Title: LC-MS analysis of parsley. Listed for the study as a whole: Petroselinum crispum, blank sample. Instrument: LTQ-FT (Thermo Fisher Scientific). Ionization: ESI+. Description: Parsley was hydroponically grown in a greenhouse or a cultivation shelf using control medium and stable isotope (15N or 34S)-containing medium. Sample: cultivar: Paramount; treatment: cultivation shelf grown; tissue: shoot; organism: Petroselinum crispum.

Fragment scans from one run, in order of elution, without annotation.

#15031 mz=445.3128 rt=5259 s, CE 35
436.958 = 12 | 429.220 = 20 | 428.500 = 15 | 427.410 = 100 | 426.483 = 64 | 409.302 = 15 | 401.168 = 7 | 399.201 = 48 | 393.709 = 6 | 387.291 = 23 | 385.308 = 20 | 384.680 = 6 | 377.258 = 6 | 371.355 = 7 | 369.448 = 9 | 368.368 = 8 | 359.161 = 9 | 357.085 = 9 | 353.364 = 11 | 341.009 = 15 | 334.402 = 7 | 333.351 = 9 | 331.282 = 29 | 329.144 = 13 | 321.306 = 7 | 317.134 = 16 | 315.230 = 6 | 313.307 = 8 | 311.296 = 13 | 283.237 = 34 | 279.252 = 9 | 273.216 = 22 | 271.117 = 6 | 270.299 = 19 | 231.267 = 9 | 205.042 = 9

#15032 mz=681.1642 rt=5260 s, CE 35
663.373 = 17 | 662.506 = 19 | 646.879 = 2 | 645.612 = 3 | 637.328 = 3 | 635.452 = 4 | 622.804 = 2 | 619.384 = 3 | 618.585 = 3 | 613.683 = 2 | 607.511 = 2 | 597.475 = 3 | 595.150 = 11 | 549.116 = 42 | 513.564 = 4 | 505.226 = 3 | 463.318 = 8 | 462.088 = 3 | 428.696 = 3 | 369.151 = 4 | 358.295 = 3 | 335.131 = 4 | 317.257 = 2 | 309.384 = 4 | 301.197 = 100 | 286.136 = 7 | 282.206 = 2 | 219.066 = 4

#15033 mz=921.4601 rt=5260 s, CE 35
903.578 = 14 | 902.656 = 17 | 893.808 = 4 | 886.244 = 2 | 884.804 = 6 | 879.728 = 2 | 875.207 = 8 | 867.825 = 3 | 858.188 = 4 | 853.843 = 8 | 853.181 = 7 | 849.790 = 3 | 846.297 = 4 | 821.658 = 3 | 818.061 = 4 | 790.238 = 7 | 759.411 = 17 | 758.482 = 2 | 741.364 = 2 | 737.692 = 3 | 720.157 = 2 | 704.876 = 2 | 682.534 = 3 | 681.581 = 100 | 644.580 = 2 | 643.449 = 32 | 638.906 = 2 | 616.816 = 2 | 531.602 = 3 | 519.493 = 10 | 482.495 = 3 | 481.306 = 9 | 421.182 = 6 | 411.145 = 2 | 405.227 = 3 | 365.363 = 3

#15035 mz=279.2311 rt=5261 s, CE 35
263.085 = 13 | 261.196 = 100 | 251.255 = 11 | 243.239 = 79 | 237.114 = 13 | 235.068 = 24 | 223.099 = 20 | 221.074 = 18 | 219.230 = 14 | 209.153 = 35 | 204.993 = 12 | 201.084 = 13 | 195.129 = 11 | 193.079 = 24 | 191.068 = 13 | 187.241 = 15 | 183.111 = 8 | 181.120 = 12 | 179.201 = 17 | 177.117 = 15 | 173.160 = 15 | 167.066 = 11 | 165.086 = 15 | 163.016 = 12 | 161.169 = 9 | 151.122 = 17 | 149.016 = 11 | 147.049 = 8 | 137.060 = 23 | 135.069 = 13 | 133.039 = 8 | 123.114 = 20 | 121.095 = 9 | 109.060 = 19 | 94.972 = 32 | 81.028 = 11

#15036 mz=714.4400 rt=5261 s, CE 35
701.399 = 23 | 697.744 = 25 | 697.133 = 25 | 696.332 = 44 | 695.403 = 100 | 692.957 = 18 | 683.329 = 54 | 678.463 = 24 | 673.362 = 20 | 668.700 = 25 | 667.984 = 40 | 656.593 = 35 | 646.402 = 19 | 629.801 = 27 | 627.452 = 26 | 625.679 = 58 | 623.558 = 47 | 615.656 = 18 | 587.907 = 48 | 574.343 = 30 | 571.297 = 18 | 545.542 = 18 | 533.961 = 56 | 517.610 = 29 | 508.598 = 27 | 503.393 = 26 | 494.005 = 22 | 473.317 = 18 | 469.311 = 31 | 466.929 = 61 | 443.707 = 31 | 439.248 = 20 | 413.351 = 36 | 369.293 = 17 | 351.307 = 20 | 344.335 = 18

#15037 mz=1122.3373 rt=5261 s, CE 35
1104.674 = 7 | 1103.576 = 22 | 1031.395 = 4 | 1014.484 = 3 | 991.226 = 34 | 990.148 = 100 | 987.572 = 3 | 971.342 = 6 | 934.255 = 4 | 895.316 = 3 | 890.148 = 28 | 879.406 = 16 | 878.070 = 28 | 871.368 = 4 | 869.672 = 5 | 868.439 = 4 | 866.232 = 3 | 856.915 = 3 | 832.608 = 2 | 799.555 = 4 | 797.277 = 3 | 794.754 = 9 | 790.306 = 35 | 778.271 = 10 | 775.258 = 3 | 774.427 = 3 | 763.440 = 8 | 759.167 = 5 | 758.237 = 16 | 746.252 = 4 | 678.101 = 5 | 666.349 = 3 | 655.300 = 3 | 546.272 = 3 | 536.913 = 3 | 487.092 = 4

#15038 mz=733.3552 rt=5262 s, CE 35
715.571 = 80 | 714.537 = 86 | 699.278 = 23 | 687.431 = 21 | 686.711 = 18 | 685.480 = 15 | 674.528 = 23 | 672.749 = 24 | 666.071 = 25 | 649.156 = 30 | 619.336 = 36 | 607.058 = 15 | 603.892 = 17 | 599.566 = 28 | 592.445 = 16 | 581.390 = 25 | 562.427 = 22 | 553.689 = 18 | 544.304 = 16 | 541.455 = 15 | 527.080 = 20 | 525.444 = 28 | 519.279 = 16 | 507.476 = 92 | 492.575 = 22 | 491.244 = 100 | 483.292 = 30 | 451.379 = 29 | 406.364 = 15 | 394.366 = 21 | 391.749 = 16 | 349.153 = 18 | 341.080 = 16 | 317.948 = 16 | 302.330 = 18 | 265.137 = 50

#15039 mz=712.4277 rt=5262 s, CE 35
702.968 = 13 | 694.565 = 66 | 693.560 = 100 | 689.208 = 32 | 684.460 = 16 | 677.515 = 25 | 676.592 = 25 | 675.684 = 34 | 668.475 = 70 | 665.573 = 13 | 661.299 = 11 | 652.727 = 13 | 651.615 = 26 | 649.554 = 11 | 626.417 = 14 | 625.451 = 11 | 596.396 = 14 | 588.523 = 15 | 586.571 = 16 | 580.599 = 16 | 569.385 = 12 | 560.102 = 25 | 545.735 = 11 | 540.762 = 26 | 539.486 = 24 | 533.441 = 20 | 515.488 = 69 | 491.877 = 15 | 485.672 = 13 | 423.497 = 16 | 390.322 = 18 | 386.894 = 12 | 313.237 = 13 | 309.355 = 12 | 271.064 = 20 | 263.063 = 12

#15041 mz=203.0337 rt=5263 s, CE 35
185.208 = 4 | 175.057 = 31 | 161.096 = 3 | 159.038 = 100 | 147.037 = 55 | 133.094 = 4 | 130.969 = 27 | 119.016 = 2 | 102.961 = 2

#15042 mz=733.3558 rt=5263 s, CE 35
715.688 = 100 | 714.858 = 90 | 711.068 = 15 | 700.397 = 14 | 687.399 = 14 | 676.000 = 15 | 673.417 = 26 | 671.570 = 11 | 669.601 = 21 | 666.081 = 11 | 619.571 = 10 | 616.652 = 15 | 607.475 = 14 | 599.480 = 16 | 589.538 = 11 | 581.331 = 17 | 576.909 = 10 | 537.471 = 15 | 533.524 = 12 | 519.454 = 29 | 514.911 = 16 | 511.263 = 15 | 507.526 = 47 | 503.098 = 12 | 491.517 = 68 | 490.782 = 16 | 483.310 = 35 | 455.286 = 29 | 452.328 = 11 | 445.226 = 16 | 421.375 = 11 | 393.120 = 17 | 383.107 = 21 | 351.353 = 15 | 346.890 = 12 | 247.312 = 12

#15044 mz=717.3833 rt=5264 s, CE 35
699.500 = 5 | 698.409 = 4 | 555.505 = 4 | 492.344 = 2 | 491.328 = 100 | 467.324 = 26 | 249.035 = 4

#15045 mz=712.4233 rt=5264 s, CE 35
697.347 = 23 | 694.467 = 33 | 693.559 = 100 | 681.766 = 13 | 676.664 = 23 | 675.632 = 20 | 668.573 = 26 | 666.595 = 58 | 665.587 = 41 | 638.686 = 23 | 628.233 = 15 | 626.198 = 21 | 624.538 = 19 | 619.068 = 17 | 599.555 = 37 | 591.560 = 22 | 589.205 = 16 | 580.251 = 16 | 545.145 = 20 | 532.730 = 50 | 524.299 = 25 | 519.521 = 15 | 515.430 = 88 | 493.181 = 37 | 477.476 = 18 | 454.465 = 14 | 453.813 = 19 | 426.447 = 15 | 418.070 = 18 | 415.365 = 31 | 405.431 = 18 | 388.258 = 12 | 347.344 = 22 | 328.408 = 13 | 283.210 = 29 | 281.232 = 23

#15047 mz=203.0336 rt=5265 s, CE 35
185.132 = 3 | 175.047 = 30 | 159.033 = 100 | 146.948 = 48 | 133.021 = 2 | 131.029 = 23 | 119.045 = 3

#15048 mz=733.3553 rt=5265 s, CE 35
718.940 = 23 | 715.479 = 78 | 714.609 = 47 | 699.429 = 17 | 697.149 = 18 | 689.735 = 21 | 688.669 = 19 | 687.619 = 13 | 686.593 = 19 | 682.125 = 19 | 674.615 = 21 | 673.637 = 12 | 631.405 = 16 | 609.596 = 14 | 592.061 = 14 | 589.776 = 14 | 588.363 = 14 | 565.784 = 12 | 561.548 = 30 | 548.932 = 19 | 547.733 = 16 | 539.382 = 14 | 520.617 = 14 | 519.506 = 45 | 507.382 = 100 | 493.332 = 26 | 491.449 = 36 | 483.391 = 84 | 473.473 = 16 | 421.487 = 17 | 415.290 = 19 | 407.226 = 12 | 314.952 = 14 | 265.133 = 34 | 238.225 = 15 | 227.238 = 16

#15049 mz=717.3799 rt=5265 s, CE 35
699.577 = 6 | 698.758 = 3 | 555.469 = 4 | 492.491 = 2 | 491.333 = 100 | 467.235 = 31 | 249.151 = 6

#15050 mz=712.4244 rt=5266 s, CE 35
695.004 = 29 | 694.336 = 100 | 693.379 = 71 | 690.929 = 12 | 668.505 = 20 | 666.426 = 38 | 664.570 = 11 | 663.090 = 14 | 653.653 = 28 | 652.367 = 29 | 641.393 = 46 | 626.495 = 38 | 616.422 = 15 | 607.238 = 15 | 598.493 = 19 | 595.438 = 13 | 588.660 = 21 | 579.962 = 13 | 571.659 = 16 | 547.668 = 26 | 540.205 = 35 | 531.371 = 13 | 529.424 = 26 | 528.496 = 12 | 515.429 = 85 | 512.681 = 16 | 495.578 = 14 | 493.558 = 17 | 481.538 = 13 | 454.238 = 14 | 450.372 = 12 | 429.425 = 14 | 399.324 = 14 | 354.362 = 18 | 351.177 = 16 | 279.069 = 19

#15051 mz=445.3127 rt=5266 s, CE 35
435.669 = 8 | 429.025 = 30 | 427.365 = 100 | 426.417 = 34 | 416.506 = 7 | 410.652 = 6 | 409.335 = 15 | 407.351 = 9 | 403.999 = 9 | 403.291 = 4 | 401.422 = 7 | 400.392 = 7 | 399.232 = 8 | 385.341 = 4 | 381.223 = 6 | 371.742 = 20 | 361.247 = 4 | 359.210 = 5 | 357.210 = 6 | 353.299 = 13 | 350.217 = 7 | 341.133 = 9 | 333.153 = 9 | 331.349 = 26 | 329.389 = 7 | 325.693 = 5 | 317.240 = 8 | 315.235 = 7 | 313.101 = 5 | 311.099 = 8 | 297.308 = 7 | 293.142 = 6 | 282.773 = 5 | 273.080 = 24 | 271.230 = 8 | 165.142 = 9

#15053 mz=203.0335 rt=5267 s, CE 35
185.163 = 2 | 175.007 = 23 | 161.161 = 3 | 159.019 = 100 | 146.992 = 40 | 133.135 = 3 | 131.061 = 19

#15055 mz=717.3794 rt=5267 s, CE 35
699.565 = 6 | 698.610 = 2 | 555.442 = 4 | 492.389 = 4 | 491.377 = 100 | 467.348 = 26 | 249.102 = 5

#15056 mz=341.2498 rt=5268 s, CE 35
323.232 = 100 | 305.227 = 5 | 299.198 = 3 | 157.099 = 2 | 143.070 = 2 | 135.032 = 5 | 121.093 = 2

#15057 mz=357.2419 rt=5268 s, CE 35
339.273 = 100 | 338.402 = 68 | 328.277 = 7 | 321.213 = 5 | 301.093 = 18 | 287.091 = 5 | 283.259 = 7 | 275.258 = 4 | 274.247 = 3 | 273.076 = 24 | 269.043 = 6 | 265.263 = 4 | 263.150 = 5 | 259.191 = 62 | 258.308 = 14 | 257.196 = 54 | 256.163 = 6 | 255.065 = 4 | 243.097 = 7 | 241.082 = 14 | 221.153 = 6 | 215.180 = 3 | 207.178 = 8 | 205.132 = 17 | 203.065 = 6 | 202.168 = 8 | 201.099 = 4 | 191.123 = 62 | 189.086 = 11 | 187.159 = 9 | 177.215 = 7 | 175.129 = 12 | 162.883 = 4 | 161.020 = 6 | 151.111 = 13 | 149.007 = 12

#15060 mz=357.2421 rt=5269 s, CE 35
339.268 = 100 | 338.363 = 55 | 329.183 = 4 | 328.196 = 7 | 325.349 = 4 | 321.341 = 7 | 311.309 = 6 | 301.212 = 9 | 300.272 = 6 | 299.237 = 6 | 297.330 = 4 | 283.287 = 6 | 281.897 = 5 | 275.343 = 6 | 273.239 = 31 | 269.255 = 6 | 259.247 = 69 | 257.135 = 45 | 256.155 = 9 | 254.871 = 3 | 241.232 = 16 | 229.259 = 5 | 221.133 = 8 | 219.231 = 4 | 207.179 = 7 | 205.077 = 17 | 203.224 = 6 | 200.839 = 7 | 191.141 = 67 | 189.173 = 9 | 187.039 = 9 | 177.075 = 10 | 175.004 = 11 | 161.132 = 10 | 151.104 = 13 | 149.111 = 9

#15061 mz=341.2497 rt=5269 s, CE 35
323.231 = 100 | 299.290 = 3 | 295.231 = 2 | 259.192 = 3 | 187.156 = 3 | 183.146 = 2 | 169.068 = 2 | 149.179 = 2 | 143.103 = 3 | 135.089 = 4 | 121.029 = 4

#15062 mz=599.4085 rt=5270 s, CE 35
582.593 = 8 | 581.536 = 72 | 580.719 = 19 | 563.595 = 15 | 557.533 = 6 | 553.354 = 12 | 543.640 = 6 | 541.576 = 6 | 539.342 = 10 | 525.456 = 10 | 507.404 = 100 | 501.527 = 6 | 441.308 = 14 | 427.377 = 7 | 423.397 = 11 | 413.395 = 6 | 410.344 = 6 | 391.332 = 14 | 389.421 = 9 | 377.227 = 12 | 373.240 = 7 | 371.289 = 6 | 355.256 = 5 | 347.339 = 7 | 325.337 = 7 | 303.341 = 5 | 299.348 = 11 | 281.354 = 5 | 273.322 = 7 | 271.154 = 7 | 247.212 = 10 | 237.123 = 6 | 221.203 = 37 | 209.069 = 6 | 183.108 = 6 | 181.071 = 7

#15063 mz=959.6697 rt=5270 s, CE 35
941.749 = 100 | 940.575 = 34 | 923.758 = 14 | 915.440 = 13 | 913.405 = 14 | 872.047 = 23 | 860.465 = 10 | 848.559 = 22 | 824.766 = 19 | 813.878 = 14 | 811.250 = 34 | 797.694 = 12 | 783.347 = 10 | 760.450 = 13 | 755.458 = 11 | 740.143 = 25 | 732.868 = 25 | 719.041 = 17 | 703.438 = 37 | 694.912 = 13 | 692.345 = 13 | 681.555 = 11 | 675.200 = 27 | 665.240 = 15 | 661.492 = 38 | 653.564 = 25 | 645.501 = 12 | 583.482 = 10 | 571.557 = 22 | 552.846 = 12 | 529.495 = 20 | 525.378 = 13 | 513.355 = 23 | 493.490 = 15 | 480.310 = 11 | 335.178 = 22

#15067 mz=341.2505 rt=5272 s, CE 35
323.249 = 100 | 305.262 = 4 | 299.284 = 3 | 295.132 = 2 | 259.138 = 2 | 247.303 = 6 | 245.301 = 2 | 187.104 = 2 | 173.104 = 3 | 149.136 = 3 | 135.089 = 4 | 120.957 = 3

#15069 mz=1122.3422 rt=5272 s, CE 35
1104.787 = 3 | 1103.473 = 14 | 1064.301 = 11 | 1063.007 = 6 | 1059.650 = 3 | 991.236 = 20 | 990.164 = 100 | 983.601 = 4 | 974.609 = 9 | 960.630 = 2 | 956.318 = 2 | 928.160 = 5 | 891.213 = 6 | 890.094 = 17 | 879.351 = 7 | 878.391 = 13 | 876.256 = 8 | 849.109 = 4 | 791.288 = 6 | 779.167 = 4 | 778.145 = 21 | 766.256 = 10 | 758.167 = 4 | 754.552 = 3 | 744.486 = 3 | 653.780 = 5 | 652.367 = 3 | 647.266 = 3 | 619.612 = 4 | 554.275 = 6 | 543.067 = 3 | 512.181 = 3 | 321.898 = 4

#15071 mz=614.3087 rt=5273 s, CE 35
597.298 = 16 | 596.470 = 76 | 595.426 = 100 | 585.130 = 11 | 581.391 = 7 | 579.129 = 6 | 578.392 = 9 | 568.842 = 7 | 561.089 = 5 | 556.442 = 8 | 554.276 = 6 | 553.308 = 5 | 547.511 = 5 | 543.740 = 7 | 542.222 = 10 | 541.203 = 7 | 540.469 = 6 | 539.065 = 5 | 523.204 = 9 | 516.471 = 5 | 503.672 = 8 | 499.199 = 4 | 483.289 = 6 | 461.509 = 5 | 437.458 = 6 | 425.447 = 7 | 417.143 = 5 | 415.260 = 5 | 369.221 = 12 | 357.416 = 6 | 351.894 = 8 | 341.120 = 4 | 335.134 = 5 | 332.321 = 6 | 317.048 = 8 | 279.306 = 5

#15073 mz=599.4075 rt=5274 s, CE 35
581.488 = 61 | 580.764 = 20 | 567.295 = 4 | 563.456 = 14 | 558.531 = 6 | 557.460 = 9 | 553.245 = 5 | 543.356 = 4 | 540.782 = 5 | 539.614 = 5 | 537.435 = 4 | 507.411 = 100 | 506.058 = 7 | 441.343 = 4 | 419.157 = 5 | 401.225 = 7 | 399.226 = 6 | 397.399 = 4 | 391.341 = 16 | 377.256 = 6 | 365.354 = 5 | 359.416 = 6 | 355.150 = 5 | 315.287 = 3 | 303.356 = 7 | 299.143 = 6 | 281.130 = 12 | 275.255 = 4 | 270.220 = 7 | 259.246 = 4 | 247.155 = 4 | 223.154 = 6 | 221.113 = 28 | 211.194 = 8 | 209.157 = 4 | 191.218 = 4

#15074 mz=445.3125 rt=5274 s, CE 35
431.956 = 6 | 429.028 = 31 | 427.287 = 100 | 426.381 = 36 | 413.091 = 6 | 411.327 = 6 | 409.354 = 20 | 401.461 = 10 | 400.412 = 9 | 399.423 = 17 | 391.302 = 7 | 387.419 = 14 | 385.278 = 10 | 382.343 = 6 | 371.670 = 23 | 369.963 = 9 | 357.008 = 10 | 354.115 = 8 | 353.004 = 8 | 345.379 = 7 | 343.257 = 9 | 331.194 = 25 | 317.240 = 48 | 298.329 = 6 | 297.329 = 16 | 289.313 = 7 | 273.226 = 23 | 271.174 = 10 | 270.341 = 9 | 269.113 = 10 | 265.057 = 7 | 253.176 = 8 | 213.273 = 8 | 209.010 = 6 | 197.076 = 6 | 189.035 = 9

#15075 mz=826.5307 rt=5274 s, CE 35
812.146 = 14 | 809.839 = 45 | 808.615 = 70 | 807.617 = 100 | 798.781 = 15 | 794.644 = 68 | 790.169 = 21 | 782.456 = 33 | 767.593 = 32 | 760.167 = 27 | 748.398 = 18 | 737.615 = 27 | 733.688 = 30 | 716.554 = 24 | 709.788 = 13 | 685.221 = 44 | 681.467 = 25 | 677.979 = 31 | 655.492 = 13 | 647.280 = 24 | 636.139 = 20 | 629.784 = 14 | 624.325 = 23 | 607.449 = 16 | 584.461 = 17 | 580.132 = 31 | 548.384 = 35 | 533.435 = 16 | 512.721 = 19 | 511.428 = 13 | 509.506 = 18 | 469.195 = 19 | 414.385 = 20 | 335.933 = 14 | 295.003 = 21 | 272.219 = 27

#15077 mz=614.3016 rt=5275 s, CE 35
597.367 = 4 | 596.388 = 43 | 595.366 = 100 | 587.792 = 7 | 582.382 = 8 | 579.076 = 7 | 577.645 = 4 | 571.557 = 6 | 569.293 = 4 | 568.240 = 10 | 567.334 = 7 | 560.340 = 5 | 553.473 = 11 | 551.667 = 4 | 537.425 = 4 | 530.052 = 5 | 509.474 = 3 | 499.353 = 5 | 481.563 = 5 | 480.338 = 4 | 471.457 = 9 | 459.365 = 6 | 449.217 = 4 | 432.320 = 4 | 416.408 = 5 | 415.172 = 5 | 408.941 = 6 | 405.183 = 4 | 404.326 = 4 | 397.206 = 4 | 347.355 = 4 | 333.200 = 6 | 325.232 = 6 | 319.208 = 4 | 318.346 = 5 | 285.219 = 4

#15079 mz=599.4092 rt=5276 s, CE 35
582.447 = 10 | 581.492 = 68 | 580.760 = 22 | 569.521 = 6 | 567.456 = 11 | 563.401 = 15 | 557.568 = 11 | 555.680 = 7 | 553.179 = 7 | 550.506 = 6 | 539.278 = 9 | 537.267 = 7 | 525.665 = 6 | 507.477 = 100 | 489.336 = 7 | 441.332 = 10 | 409.338 = 8 | 401.413 = 7 | 391.331 = 17 | 387.181 = 7 | 373.283 = 6 | 367.370 = 8 | 365.357 = 7 | 345.404 = 7 | 331.361 = 7 | 311.153 = 6 | 305.336 = 6 | 303.215 = 9 | 299.286 = 7 | 291.343 = 6 | 281.099 = 8 | 270.337 = 10 | 247.242 = 8 | 235.175 = 5 | 221.087 = 35 | 197.151 = 5

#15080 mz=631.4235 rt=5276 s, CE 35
613.270 = 100 | 595.386 = 49 | 594.749 = 6 | 335.279 = 6 | 317.250 = 2

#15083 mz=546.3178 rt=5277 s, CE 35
528.421 = 19 | 527.561 = 3 | 503.271 = 2 | 448.341 = 3 | 405.433 = 100 | 387.400 = 3 | 337.305 = 3 | 319.303 = 3

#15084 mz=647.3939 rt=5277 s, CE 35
638.652 = 7 | 629.734 = 35 | 628.927 = 100 | 616.363 = 8 | 615.445 = 11 | 611.539 = 26 | 610.884 = 29 | 603.410 = 6 | 602.591 = 8 | 589.771 = 9 | 587.496 = 7 | 585.475 = 6 | 572.682 = 6 | 571.215 = 10 | 557.546 = 5 | 547.656 = 6 | 532.200 = 6 | 528.554 = 4 | 521.520 = 4 | 517.220 = 7 | 503.829 = 5 | 474.284 = 6 | 457.265 = 5 | 439.313 = 5 | 423.442 = 5 | 405.333 = 5 | 399.195 = 8 | 382.919 = 5 | 377.396 = 4 | 367.746 = 8 | 361.371 = 8 | 351.294 = 12 | 332.998 = 5 | 313.348 = 5 | 284.190 = 6 | 227.155 = 4

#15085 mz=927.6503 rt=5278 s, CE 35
909.549 = 100 | 908.696 = 48 | 890.505 = 8 | 883.559 = 10 | 882.827 = 21 | 881.288 = 15 | 868.679 = 15 | 863.683 = 11 | 813.499 = 22 | 778.475 = 12 | 764.419 = 14 | 760.713 = 15 | 756.457 = 16 | 716.631 = 14 | 711.514 = 10 | 699.320 = 16 | 697.668 = 9 | 681.728 = 11 | 673.492 = 11 | 671.521 = 14 | 670.005 = 7 | 645.353 = 7 | 619.725 = 10 | 612.653 = 9 | 603.282 = 11 | 602.346 = 9 | 599.291 = 10 | 595.389 = 11 | 594.477 = 13 | 589.346 = 11 | 582.267 = 13 | 561.342 = 13 | 510.406 = 21 | 483.261 = 8 | 366.423 = 10 | 301.236 = 8

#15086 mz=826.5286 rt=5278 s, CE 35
809.393 = 7 | 808.524 = 100 | 807.485 = 34 | 796.158 = 12 | 794.475 = 85 | 791.549 = 8 | 790.040 = 10 | 782.616 = 7 | 780.358 = 15 | 772.574 = 14 | 766.197 = 9 | 763.372 = 12 | 762.122 = 8 | 757.061 = 6 | 714.858 = 7 | 684.491 = 10 | 671.556 = 7 | 668.570 = 7 | 648.883 = 10 | 629.906 = 14 | 626.599 = 14 | 605.564 = 8 | 604.376 = 6 | 569.625 = 8 | 557.307 = 12 | 548.447 = 19 | 543.707 = 15 | 528.489 = 6 | 518.334 = 13 | 503.321 = 8 | 501.820 = 6 | 491.764 = 11 | 485.221 = 10 | 370.884 = 21 | 353.423 = 6 | 303.114 = 9

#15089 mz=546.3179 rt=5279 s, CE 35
528.432 = 15 | 503.447 = 3 | 405.357 = 100 | 387.438 = 3 | 380.221 = 3 | 337.240 = 3 | 319.232 = 3 | 289.286 = 2

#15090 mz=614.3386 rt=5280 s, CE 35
597.163 = 13 | 596.392 = 51 | 595.443 = 100 | 593.637 = 11 | 585.555 = 8 | 581.483 = 11 | 580.666 = 8 | 577.507 = 20 | 569.972 = 12 | 567.321 = 7 | 565.211 = 7 | 555.720 = 8 | 554.870 = 11 | 553.511 = 19 | 541.557 = 7 | 537.474 = 6 | 525.632 = 8 | 514.839 = 16 | 511.434 = 7 | 509.292 = 9 | 497.441 = 9 | 463.312 = 6 | 452.264 = 7 | 447.439 = 10 | 414.292 = 8 | 409.375 = 14 | 405.240 = 7 | 399.321 = 10 | 367.330 = 15 | 361.102 = 6 | 359.323 = 9 | 339.986 = 7 | 335.183 = 8 | 295.174 = 7 | 289.287 = 8 | 227.181 = 6
